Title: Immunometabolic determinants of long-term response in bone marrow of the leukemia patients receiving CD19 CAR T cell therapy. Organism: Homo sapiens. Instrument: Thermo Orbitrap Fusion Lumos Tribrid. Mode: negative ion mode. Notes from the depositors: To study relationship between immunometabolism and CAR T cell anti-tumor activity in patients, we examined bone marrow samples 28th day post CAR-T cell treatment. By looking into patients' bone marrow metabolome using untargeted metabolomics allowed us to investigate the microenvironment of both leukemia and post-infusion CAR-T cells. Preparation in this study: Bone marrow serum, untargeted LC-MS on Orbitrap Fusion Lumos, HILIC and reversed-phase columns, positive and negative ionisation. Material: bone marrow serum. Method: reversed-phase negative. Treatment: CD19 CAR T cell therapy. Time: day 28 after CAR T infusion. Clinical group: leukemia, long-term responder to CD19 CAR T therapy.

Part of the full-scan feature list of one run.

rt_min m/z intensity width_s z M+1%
11.05 285.0164 4.0e5 16 - -
11.05 559.0029 3.8e5 6 - -
11.05 306.9823 3.7e5 5 - -
11.06 146.9232 5.4e5 16 - -
11.06 134.8652 4.7e5 33 - -
11.06 615.0088 4.3e5 20 - -
11.07 421.3329 1.1e6 8 - -
11.07 591.0281 4.4e5 26 - -
11.07 605.0267 3.8e5 9 - -
11.08 273.1343 7.4e5 13 - -
11.08 609.0181 3.6e5 7 - -
11.08 289.1293 3.4e5 5 - -
11.10 215.0924 1.2e6 9 - -
11.10 157.0506 1.1e6 5 - -
11.10 339.2000 9.0e5 26 - -
11.10 229.1082 7.8e5 7 - -
11.10 259.1186 6.3e5 7 - -
11.10 257.1030 6.1e5 8 - -
11.10 287.1136 6.1e5 15 - -
11.10 187.0612 6.0e5 13 - -
11.10 243.0874 6.0e5 8 - -
11.10 213.0768 4.9e5 5 - -
11.10 271.1187 4.9e5 9 - -
11.10 257.1395 4.8e5 4 - -
11.10 315.1451 4.1e5 4 - -
11.10 744.5533 3.2e5 5 - -
11.10 227.0926 3.0e5 2 - -
11.11 231.0874 5.9e5 15 - -
11.11 273.0979 5.7e5 13 - -
11.11 159.0663 5.2e5 40 - -
11.11 509.3849 3.7e5 8 - -
11.11 229.0717 3.6e5 2 - -
11.12 491.3744 6.0e5 9 - -
11.12 599.0153 4.2e5 4 - -
11.13 511.4005 5.6e5 4 - -
11.13 142.9926 3.7e5 4 - -
11.13 547.0023 3.7e5 47 - -
11.14 467.3145 7.4e5 4 - -
11.14 587.0359 3.6e5 2 - -
11.16 369.1931 3.6e5 10 - -
